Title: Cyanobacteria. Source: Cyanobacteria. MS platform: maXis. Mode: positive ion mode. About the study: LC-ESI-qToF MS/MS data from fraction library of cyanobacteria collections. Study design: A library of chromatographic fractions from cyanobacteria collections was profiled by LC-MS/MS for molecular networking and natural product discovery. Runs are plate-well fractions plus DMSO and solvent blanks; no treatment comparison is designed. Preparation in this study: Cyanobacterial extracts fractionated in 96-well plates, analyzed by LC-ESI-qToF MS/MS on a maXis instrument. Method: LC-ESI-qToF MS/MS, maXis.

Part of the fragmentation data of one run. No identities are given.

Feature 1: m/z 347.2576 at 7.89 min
# MZ, int
147.085, 6
151.114, 6
161.132, 14
171.115, 5
175.150, 5
176.150, 5
181.124, 6
203.181, 7
210.188, 5
237.224, 5
257.168, 6
257.219, 5
263.198, 7
265.200, 5
302.217, 5
303.235, 7
304.220, 6
327.232, 6
329.259, 5
331.262, 6
345.211, 10
347.256, 100

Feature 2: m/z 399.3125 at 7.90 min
# MZ, int
105.069, 12
135.082, 11
135.117, 9
145.102, 12
197.074, 10
199.117, 13
202.963, 9
211.110, 9
215.143, 9
224.085, 9
234.189, 9
238.172, 13
239.251, 14
271.168, 10
274.135, 12
307.237, 10
319.145, 11
353.240, 18
357.180, 10
359.097, 12
363.257, 10
399.310, 100

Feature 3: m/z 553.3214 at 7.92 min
# MZ, int
107.086, 4
111.043, 4
195.098, 5
215.140, 5
240.135, 5
353.734, 5
434.245, 5
435.253, 24
436.257, 5
437.232, 5
438.236, 6
448.254, 6
451.250, 8
452.254, 7
477.270, 9
495.275, 7
507.285, 8
523.301, 26
524.306, 7
535.307, 21
536.304, 9
553.317, 100

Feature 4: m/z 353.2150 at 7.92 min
# MZ, int
95.083, 6
97.984, 7
109.062, 6
142.160, 6
152.018, 6
156.170, 12
193.088, 6
196.174, 6
209.145, 7
211.185, 11
214.207, 7
233.155, 6
268.226, 6
274.184, 6
276.205, 6
291.188, 7
314.159, 6
315.819, 6
331.135, 6
335.294, 10
351.284, 8
353.211, 100

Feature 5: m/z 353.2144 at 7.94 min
# MZ, int
126.057, 14
139.109, 21
151.154, 15
173.096, 12
177.174, 12
181.162, 12
191.063, 12
195.170, 18
213.209, 13
251.202, 19
267.164, 28
273.178, 17
289.290, 13
289.361, 14
303.181, 18
317.287, 20
318.296, 17
330.219, 12
335.293, 73
336.299, 19
351.287, 16
353.212, 100

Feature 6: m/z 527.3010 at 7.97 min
# MZ, int
97.106, 10
163.144, 9
181.119, 10
184.091, 9
192.077, 10
209.113, 10
228.107, 9
231.084, 9
274.178, 9
341.074, 11
400.295, 11
403.347, 10
406.178, 9
412.221, 14
421.311, 9
426.297, 9
441.286, 9
467.276, 9
468.290, 12
524.377, 15
525.346, 20
527.299, 100

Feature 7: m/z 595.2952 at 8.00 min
# MZ, int
135.056, 11
147.116, 9
150.085, 11
165.120, 11
214.023, 11
235.189, 11
241.132, 10
247.159, 11
252.213, 10
303.181, 12
364.149, 10
434.254, 10
449.232, 9
476.227, 10
491.241, 9
493.226, 12
494.214, 11
521.254, 11
522.259, 30
551.321, 10
592.383, 15
595.289, 100

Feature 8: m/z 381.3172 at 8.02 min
# MZ, int
111.123, 10
131.085, 14
149.097, 7
161.139, 11
173.132, 9
199.111, 6
231.177, 7
243.176, 9
253.191, 9
255.173, 12
256.174, 7
269.190, 24
270.195, 9
271.206, 7
272.209, 6
311.214, 8
334.283, 6
342.186, 7
365.312, 7
379.303, 13
379.402, 9
381.316, 100

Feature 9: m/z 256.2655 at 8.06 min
# MZ, int
70.003, 2
99.041, 1
102.092, 2
110.105, 1
111.085, 2
123.041, 2
130.121, 2
137.014, 2
137.093, 2
151.116, 2
158.994, 1
185.100, 2
187.997, 1
189.164, 1
210.007, 2
214.143, 2
227.143, 2
234.137, 2
238.255, 1
241.142, 1
252.153, 2
256.263, 100

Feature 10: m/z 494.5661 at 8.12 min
# MZ, int
126.028, 9
133.103, 8
192.964, 9
226.951, 16
231.135, 7
271.315, 9
288.921, 11
325.280, 10
341.310, 8
344.776, 11
349.242, 8
360.165, 8
367.257, 10
393.168, 7
393.273, 20
394.744, 9
423.200, 8
452.308, 9
455.981, 8
460.271, 7
476.340, 13
494.564, 100

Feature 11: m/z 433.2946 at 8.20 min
# MZ, int
123.043, 20
151.077, 21
155.101, 15
192.138, 16
241.161, 18
241.188, 16
249.182, 15
269.185, 17
299.199, 30
308.163, 15
348.228, 17
367.285, 20
377.324, 15
385.241, 17
405.254, 19
414.261, 19
415.289, 34
416.240, 17
416.293, 18
431.280, 26
431.312, 38
433.293, 100

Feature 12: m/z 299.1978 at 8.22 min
# MZ, int
123.114, 6
127.097, 7
149.133, 8
153.124, 9
154.134, 8
158.157, 8
167.139, 7
169.150, 9
172.142, 7
173.139, 6
185.157, 7
195.174, 8
196.181, 8
198.138, 7
209.122, 8
220.217, 15
237.221, 10
251.089, 7
256.251, 10
287.131, 7
297.187, 7
299.196, 100

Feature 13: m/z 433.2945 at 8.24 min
# MZ, int
106.075, 9
162.134, 9
177.111, 7
177.161, 8
179.111, 8
226.942, 7
235.141, 9
237.064, 8
267.210, 8
280.226, 9
351.426, 8
353.274, 9
363.296, 7
369.161, 8
377.282, 8
384.249, 9
413.349, 14
415.291, 9
416.281, 11
431.258, 11
431.384, 8
433.292, 100

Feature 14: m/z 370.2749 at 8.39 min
# MZ, int
135.110, 3
141.010, 4
153.154, 3
167.137, 3
174.091, 3
175.032, 3
187.087, 3
190.992, 3
193.052, 4
221.219, 3
231.205, 3
254.085, 3
281.178, 3
299.188, 4
305.172, 3
308.281, 4
309.276, 3
340.744, 3
368.234, 3
368.296, 7
368.344, 3
370.271, 100

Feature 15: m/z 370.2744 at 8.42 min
# MZ, int
73.048, 3
95.044, 3
109.103, 3
121.099, 4
125.988, 3
167.147, 3
182.055, 3
189.008, 3
195.179, 4
215.061, 3
263.310, 4
269.191, 3
281.179, 3
299.186, 8
317.363, 3
322.307, 3
324.234, 3
325.200, 4
327.213, 3
367.284, 4
368.286, 5
370.270, 100

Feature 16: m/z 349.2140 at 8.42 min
# MZ, int
91.056, 5
92.064, 6
111.047, 6
119.082, 9
133.101, 7
135.118, 5
161.114, 6
162.086, 12
163.152, 5
166.119, 6
167.147, 5
189.164, 6
199.071, 5
207.094, 7
213.144, 6
219.136, 9
220.142, 8
319.736, 6
331.265, 6
347.217, 5
347.263, 10
349.211, 100

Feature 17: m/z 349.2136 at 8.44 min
# MZ, int
109.100, 15
125.138, 10
137.096, 8
151.098, 9
155.145, 9
179.108, 10
189.165, 10
207.096, 12
207.172, 8
219.131, 8
248.139, 9
257.248, 8
259.212, 11
278.286, 9
281.159, 10
281.192, 11
293.158, 8
303.229, 15
333.272, 9
347.171, 9
347.261, 9
349.210, 100

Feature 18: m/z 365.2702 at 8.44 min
# MZ, int
132.078, 7
142.991, 6
152.082, 7
172.116, 7
193.118, 7
211.014, 6
212.970, 6
225.021, 9
226.954, 6
231.117, 7
237.226, 6
250.285, 6
299.194, 8
329.236, 7
330.241, 7
333.773, 7
345.188, 7
347.256, 10
362.276, 8
363.250, 11
363.287, 14
365.268, 100

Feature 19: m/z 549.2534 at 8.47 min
# MZ, int
110.024, 6
119.045, 5
135.078, 7
259.100, 5
315.175, 5
434.360, 5
444.398, 6
447.194, 5
448.225, 6
460.273, 6
465.350, 7
466.345, 8
476.219, 26
477.226, 19
478.226, 11
479.198, 5
509.296, 6
515.242, 7
534.242, 6
547.340, 11
547.379, 7
549.249, 100

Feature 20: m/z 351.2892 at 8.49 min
# MZ, int
135.110, 10
152.087, 5
165.166, 7
167.065, 8
177.155, 5
204.156, 5
205.156, 6
206.117, 5
221.117, 8
222.168, 5
253.106, 5
265.112, 5
267.093, 5
311.159, 5
313.286, 11
331.302, 6
333.281, 8
338.199, 5
341.670, 5
349.210, 36
349.271, 49
351.286, 100

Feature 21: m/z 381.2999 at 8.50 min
# MZ, int
130.071, 4
149.129, 4
155.071, 4
163.162, 5
168.992, 5
173.092, 4
175.161, 5
251.182, 6
255.177, 4
275.062, 4
299.156, 4
301.147, 4
309.119, 4
317.030, 4
335.152, 4
337.178, 4
337.233, 4
379.226, 6
379.285, 11
379.333, 5
379.409, 5
381.296, 100

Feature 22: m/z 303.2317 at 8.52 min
# MZ, int
107.076, 5
113.112, 5
116.057, 5
119.084, 5
163.144, 5
169.103, 5
171.084, 5
189.170, 5
193.116, 5
218.187, 5
221.156, 12
232.172, 5
245.236, 5
246.916, 6
265.206, 5
268.141, 5
271.135, 5
287.256, 5
288.235, 5
301.178, 12
301.284, 5
303.228, 100

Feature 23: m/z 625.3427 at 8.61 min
# MZ, int
228.077, 6
377.293, 5
421.244, 6
422.247, 4
424.918, 9
448.267, 4
520.279, 8
522.303, 18
523.309, 10
524.311, 8
525.310, 6
533.247, 4
533.289, 6
551.304, 7
561.284, 9
562.286, 9
597.312, 5
607.326, 8
607.406, 6
608.325, 6
623.386, 7
625.336, 100

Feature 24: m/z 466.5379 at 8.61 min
# MZ, int
109.114, 8
157.100, 8
213.029, 8
235.125, 8
270.185, 10
270.310, 9
334.188, 10
351.295, 11
359.101, 10
365.248, 9
367.286, 8
391.260, 10
399.245, 8
407.090, 8
422.677, 8
423.327, 21
431.279, 8
449.329, 9
456.759, 8
463.333, 14
464.321, 12
466.535, 100

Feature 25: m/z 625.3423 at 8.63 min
# MZ, int
194.102, 3
328.201, 2
353.207, 2
408.231, 3
416.228, 3
421.239, 4
506.264, 2
520.282, 4
522.295, 7
523.304, 9
538.305, 2
551.270, 3
551.305, 4
561.296, 5
565.250, 3
579.288, 5
597.297, 3
607.328, 4
608.316, 3
623.292, 3
623.421, 3
625.338, 100

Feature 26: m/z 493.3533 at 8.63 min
# MZ, int
147.111, 9
156.038, 14
264.134, 10
270.316, 14
271.322, 9
319.224, 9
324.255, 10
342.259, 9
342.723, 9
350.246, 22
360.213, 12
361.221, 9
369.253, 9
371.087, 9
373.310, 11
376.319, 9
391.245, 28
393.256, 18
413.249, 14
475.335, 13
491.345, 16
493.348, 100

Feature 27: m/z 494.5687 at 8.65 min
# MZ, int
101.001, 4
104.916, 4
147.044, 4
149.102, 5
195.099, 4
217.036, 4
226.948, 6
242.291, 7
335.226, 4
391.239, 6
392.252, 6
394.262, 4
397.305, 4
415.276, 4
445.267, 4
451.308, 5
464.307, 4
479.314, 5
491.280, 4
491.338, 5
492.335, 4
494.566, 100

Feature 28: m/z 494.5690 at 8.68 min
# MZ, int
120.073, 7
122.059, 8
130.162, 9
148.059, 9
151.075, 7
157.093, 8
183.018, 7
268.178, 7
288.110, 10
288.928, 8
295.180, 7
297.053, 7
353.264, 7
365.275, 7
379.222, 8
409.338, 9
415.275, 8
433.371, 7
438.348, 7
446.238, 8
491.388, 7
494.566, 100

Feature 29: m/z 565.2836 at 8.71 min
# MZ, int
173.102, 7
239.187, 9
259.219, 8
308.160, 7
362.933, 13
390.269, 9
416.736, 7
430.916, 8
433.246, 10
436.251, 7
447.243, 9
477.223, 12
481.348, 11
491.251, 10
492.250, 34
493.254, 14
494.257, 9
505.264, 10
506.263, 10
563.276, 9
563.333, 8
565.281, 100

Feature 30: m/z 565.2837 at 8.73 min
# MZ, int
158.967, 9
203.110, 8
235.871, 10
237.153, 9
253.109, 9
277.132, 8
301.139, 8
332.219, 8
355.163, 11
356.251, 8
431.243, 8
433.237, 8
447.252, 12
463.278, 9
492.252, 18
493.249, 12
509.278, 8
516.269, 12
537.244, 9
549.286, 8
549.342, 9
565.281, 100

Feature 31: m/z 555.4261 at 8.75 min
# MZ, int
161.094, 5
173.081, 7
182.079, 5
186.924, 5
200.946, 5
213.113, 6
245.170, 5
269.244, 5
305.147, 5
328.229, 5
330.143, 5
345.191, 5
377.115, 6
410.675, 6
419.308, 5
439.223, 6
475.311, 7
535.321, 5
553.257, 8
553.303, 8
553.360, 6
555.421, 100

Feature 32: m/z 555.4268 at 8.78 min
# MZ, int
119.084, 9
131.085, 8
199.021, 8
211.101, 8
214.128, 10
231.223, 9
242.051, 9
261.057, 9
263.162, 7
321.232, 8
332.023, 9
359.225, 8
383.262, 9
411.656, 9
477.236, 8
492.225, 8
503.031, 8
523.174, 8
538.327, 7
552.272, 12
553.255, 10
555.422, 100

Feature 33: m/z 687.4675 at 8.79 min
# MZ, int
140.824, 5
226.163, 4
242.048, 4
279.130, 4
290.686, 4
326.102, 4
346.243, 4
354.266, 4
355.226, 100
355.316, 4
356.230, 29
357.228, 9
367.289, 5
377.293, 4
475.957, 4
543.985, 4
597.367, 4
670.349, 7
684.386, 11
684.480, 9
685.417, 15
685.478, 4

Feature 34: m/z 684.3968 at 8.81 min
# MZ, int
296.182, 11
339.285, 23
346.263, 14
350.773, 9
351.283, 11
354.279, 18
355.224, 44
357.294, 11
364.799, 8
365.277, 10
366.263, 12
369.205, 10
371.268, 13
402.241, 13
476.264, 12
508.277, 9
567.305, 12
597.353, 15
612.461, 9
638.353, 12
639.351, 14
684.391, 100

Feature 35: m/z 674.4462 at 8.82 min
# MZ, int
147.126, 8
232.178, 11
317.303, 15
318.311, 11
336.275, 28
336.782, 13
339.287, 35
340.289, 25
354.276, 35
355.227, 100
355.276, 17
356.235, 25
356.291, 66
357.223, 16
357.290, 28
358.307, 9
361.266, 12
363.701, 9
515.437, 16
656.419, 22
671.350, 11
672.395, 9

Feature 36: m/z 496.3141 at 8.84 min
# MZ, int
98.061, 3
131.001, 8
178.128, 7
196.138, 4
214.182, 4
303.218, 5
328.280, 4
336.279, 100
336.780, 28
337.281, 9
338.284, 3
339.294, 4
340.282, 4
369.237, 6
370.243, 7
371.255, 8
371.306, 4
373.257, 8
374.259, 4
494.387, 4
494.566, 73
496.315, 18

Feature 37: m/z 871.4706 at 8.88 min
# MZ, int
136.054, 6
203.116, 6
226.952, 8
239.107, 6
295.149, 7
311.144, 11
314.184, 7
381.295, 7
382.294, 6
413.173, 7
440.242, 10
453.215, 6
519.259, 6
553.249, 20
554.250, 6
555.242, 6
583.315, 13
599.307, 17
715.398, 6
727.383, 19
867.556, 8
871.465, 100

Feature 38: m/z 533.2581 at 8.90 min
# MZ, int
137.101, 9
141.053, 8
269.110, 8
342.212, 8
357.304, 10
367.718, 10
400.292, 9
417.196, 8
429.212, 8
461.247, 8
461.293, 9
473.353, 11
487.240, 8
493.318, 8
500.216, 11
502.216, 8
515.241, 48
516.243, 37
517.387, 8
530.543, 8
531.384, 9
533.254, 100

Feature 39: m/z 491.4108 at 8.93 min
# MZ, int
109.064, 15
157.100, 11
160.005, 11
177.161, 16
217.981, 11
228.071, 11
239.150, 12
242.296, 11
302.259, 13
362.242, 13
369.242, 11
381.294, 23
382.305, 11
391.264, 11
391.339, 15
406.175, 11
410.365, 11
431.297, 13
451.317, 19
463.317, 15
489.344, 14
491.408, 100

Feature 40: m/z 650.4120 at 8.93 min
# MZ, int
119.086, 8
133.066, 10
263.146, 10
319.096, 8
339.297, 14
421.236, 12
446.747, 10
453.393, 8
475.246, 11
476.256, 10
494.263, 11
508.290, 11
536.192, 9
562.356, 12
563.379, 13
573.253, 8
576.373, 20
604.371, 11
622.370, 9
647.378, 10
648.232, 11
650.406, 100

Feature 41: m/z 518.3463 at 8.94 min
# MZ, int
138.060, 14
239.261, 15
242.926, 15
257.213, 17
270.202, 15
275.141, 15
299.304, 15
317.300, 17
376.208, 17
391.249, 17
445.309, 17
452.935, 15
479.338, 16
482.301, 17
497.792, 18
511.536, 15
515.389, 59
515.505, 17
516.306, 16
516.359, 33
516.395, 43
518.345, 100

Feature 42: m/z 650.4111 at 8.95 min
# MZ, int
185.138, 2
421.239, 6
477.261, 3
507.280, 3
508.284, 2
512.220, 2
562.357, 2
563.303, 2
563.358, 4
576.362, 3
577.382, 3
578.367, 2
604.366, 2
605.363, 2
606.367, 2
622.375, 3
633.266, 2
647.434, 4
647.521, 3
648.423, 2
648.482, 2
650.407, 100

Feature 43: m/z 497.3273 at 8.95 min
# MZ, int
105.069, 4
109.103, 4
171.120, 4
185.124, 5
199.111, 4
227.957, 4
267.106, 5
267.161, 5
271.135, 4
299.208, 4
334.301, 4
353.125, 6
371.253, 19
372.259, 9
385.213, 5
454.232, 5
482.122, 6
494.563, 73
494.657, 4
495.314, 10
495.568, 49
497.324, 100

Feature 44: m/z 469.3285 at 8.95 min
# MZ, int
117.072, 5
123.116, 6
165.059, 5
167.080, 6
181.046, 5
202.062, 6
206.100, 6
218.107, 8
234.123, 5
248.146, 9
250.185, 8
253.258, 6
256.135, 6
288.140, 6
306.206, 5
370.256, 8
451.421, 7
466.332, 5
466.534, 46
467.264, 6
467.535, 27
469.324, 100

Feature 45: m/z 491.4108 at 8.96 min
# MZ, int
128.066, 53
183.031, 53
188.101, 67
197.209, 79
216.922, 53
217.033, 51
217.121, 55
221.157, 84
222.117, 52
238.018, 65
263.120, 61
301.222, 60
331.257, 89
379.271, 53
409.327, 80
419.283, 63
425.267, 53
471.323, 53
477.301, 67
481.270, 51
488.713, 63
489.316, 100

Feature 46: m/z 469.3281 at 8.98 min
# MZ, int
124.046, 4
125.065, 4
127.072, 5
163.145, 3
172.116, 5
178.164, 3
189.061, 5
192.083, 4
194.102, 4
204.079, 3
218.090, 3
232.117, 3
273.148, 4
300.179, 5
312.180, 3
333.272, 4
370.256, 13
371.256, 4
445.368, 4
466.534, 35
467.540, 20
469.325, 100

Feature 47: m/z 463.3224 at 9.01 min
# MZ, int
141.093, 23
182.106, 23
183.042, 27
220.093, 25
221.234, 26
280.112, 21
291.168, 23
308.121, 22
335.211, 23
349.793, 25
365.304, 100
394.329, 28
400.331, 23
407.238, 22
412.302, 26
418.134, 25
419.303, 25
421.298, 26
439.323, 22
445.355, 35
461.261, 25
461.361, 45

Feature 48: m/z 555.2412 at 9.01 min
# MZ, int
123.046, 9
161.142, 9
193.124, 9
203.105, 9
258.207, 9
301.212, 99
302.213, 16
331.222, 13
369.788, 9
453.210, 13
487.250, 15
511.238, 10
515.249, 13
534.258, 12
537.225, 22
538.228, 13
538.943, 9
539.237, 10
539.409, 9
552.280, 10
553.268, 15
555.235, 100

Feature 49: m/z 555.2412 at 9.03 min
# MZ, int
185.143, 2
261.949, 2
295.197, 3
301.212, 74
302.216, 12
342.246, 3
414.346, 3
455.192, 2
479.233, 2
487.238, 3
508.188, 5
509.230, 3
515.247, 5
522.207, 5
523.200, 3
537.224, 28
538.229, 17
539.231, 3
552.265, 5
553.260, 5
553.384, 3
555.237, 100

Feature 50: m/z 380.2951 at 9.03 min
# MZ, int
67.885, 4
116.072, 3
116.972, 3
144.106, 2
184.124, 2
219.211, 2
227.084, 2
236.183, 2
239.134, 2
251.173, 2
295.197, 3
301.253, 3
313.207, 3
331.229, 3
332.223, 3
337.303, 2
342.244, 3
361.292, 6
363.304, 7
364.301, 2
378.293, 3
380.292, 100

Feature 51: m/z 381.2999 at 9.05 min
# MZ, int
133.103, 1
137.133, 1
144.098, 3
149.131, 2
209.129, 1
222.192, 1
227.147, 1
231.205, 1
235.147, 1
236.151, 2
241.158, 2
251.184, 2
269.196, 1
295.191, 2
313.209, 1
331.208, 2
361.283, 1
363.287, 2
374.900, 1
379.283, 28
379.756, 1
381.297, 100

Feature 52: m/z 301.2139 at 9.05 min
# MZ, int
106.081, 9
126.134, 8
131.104, 11
139.110, 7
145.123, 8
150.130, 8
179.183, 8
188.168, 7
199.117, 10
202.190, 8
215.213, 7
220.211, 7
239.238, 10
240.243, 19
241.250, 8
246.188, 7
257.244, 30
258.252, 73
259.251, 23
261.145, 7
275.260, 9
301.211, 100

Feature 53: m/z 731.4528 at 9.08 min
# MZ, int
163.114, 11
169.072, 9
189.011, 9
337.226, 9
346.244, 10
371.241, 10
376.324, 12
377.311, 11
378.337, 38
379.281, 100
380.293, 24
387.192, 10
403.244, 10
445.111, 10
446.121, 14
495.282, 14
529.242, 10
724.459, 10
728.488, 12
729.438, 22
729.473, 21
731.450, 30

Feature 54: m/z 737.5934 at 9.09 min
# MZ, int
177.097, 4
230.818, 4
241.062, 4
286.191, 4
339.288, 11
339.316, 4
354.079, 6
363.224, 4
378.333, 18
379.280, 77
379.332, 7
380.286, 33
381.296, 100
382.299, 28
383.264, 4
383.309, 7
465.268, 4
518.278, 4
733.455, 5
734.448, 6
735.468, 12
735.519, 5

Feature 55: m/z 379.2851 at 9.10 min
# MZ, int
109.099, 3
111.116, 3
127.112, 3
130.998, 3
131.086, 2
151.100, 3
159.115, 2
197.128, 3
215.184, 3
227.138, 4
295.201, 3
297.056, 3
301.142, 2
301.211, 3
313.216, 3
331.218, 4
337.318, 3
363.182, 3
363.227, 3
377.250, 4
377.296, 4
379.283, 100

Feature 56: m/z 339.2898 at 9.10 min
# MZ, int
109.099, 5
111.115, 5
153.132, 6
177.166, 6
215.058, 5
267.266, 4
276.258, 7
285.274, 15
294.035, 6
299.197, 5
303.728, 5
313.200, 6
318.872, 5
324.334, 4
331.204, 8
337.236, 4
337.310, 5
339.288, 100

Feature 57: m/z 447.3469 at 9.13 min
# MZ, int
97.104, 9
135.051, 8
146.114, 9
178.988, 7
226.958, 7
252.233, 8
275.792, 8
335.291, 12
337.295, 8
339.273, 8
378.246, 9
381.297, 21
382.301, 12
416.419, 8
429.392, 10
430.318, 8
431.344, 9
437.328, 8
444.349, 12
445.333, 9
445.768, 8
447.342, 100

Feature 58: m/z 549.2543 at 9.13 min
# MZ, int
147.116, 7
165.126, 7
271.093, 7
334.786, 7
357.229, 6
420.240, 9
421.233, 8
447.178, 8
453.245, 7
461.200, 25
475.212, 7
476.219, 46
477.225, 19
493.257, 10
503.250, 30
504.244, 16
505.256, 11
506.267, 8
521.258, 43
522.267, 14
547.356, 12
549.250, 100

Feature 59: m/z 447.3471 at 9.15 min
# MZ, int
124.903, 8
135.058, 18
155.089, 9
159.110, 8
170.151, 8
233.098, 8
322.315, 8
361.175, 9
369.189, 8
377.236, 8
378.247, 11
379.285, 11
381.297, 16
391.328, 11
405.306, 8
407.782, 9
427.362, 10
433.383, 8
445.319, 11
445.359, 8
445.453, 9
447.345, 100

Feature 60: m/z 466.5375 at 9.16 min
# MZ, int
130.970, 4
173.095, 5
189.099, 5
213.125, 6
243.277, 5
266.122, 7
282.132, 5
289.219, 6
313.261, 5
325.298, 5
353.189, 5
371.260, 5
399.278, 5
425.321, 6
428.368, 5
433.769, 6
435.802, 4
446.340, 5
450.436, 5
462.422, 5
463.335, 4
466.534, 100

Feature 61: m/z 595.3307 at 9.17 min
# MZ, int
120.988, 3
154.970, 4
313.314, 3
324.255, 3
327.228, 4
338.232, 3
421.242, 4
422.253, 7
436.259, 5
466.226, 6
479.239, 3
480.237, 3
507.278, 5
522.300, 10
523.296, 4
550.176, 3
567.307, 4
568.298, 3
593.271, 8
593.347, 3
593.400, 8
595.326, 100

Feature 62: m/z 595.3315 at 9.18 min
# MZ, int
100.072, 6
251.112, 5
278.224, 6
281.146, 8
283.258, 7
302.277, 5
366.227, 5
369.235, 5
407.211, 8
421.239, 15
437.228, 5
459.308, 6
463.200, 6
464.260, 5
493.260, 8
522.299, 10
523.302, 7
526.353, 6
566.290, 6
567.301, 9
593.278, 6
595.326, 100

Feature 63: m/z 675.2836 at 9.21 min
# MZ, int
97.100, 7
111.123, 7
121.069, 7
137.061, 7
167.186, 7
208.065, 8
260.123, 8
343.273, 7
343.315, 10
346.310, 7
372.207, 8
382.278, 8
419.288, 7
493.245, 7
539.210, 7
601.240, 7
602.247, 8
671.736, 7
672.435, 8
673.255, 7
673.438, 9
675.279, 100
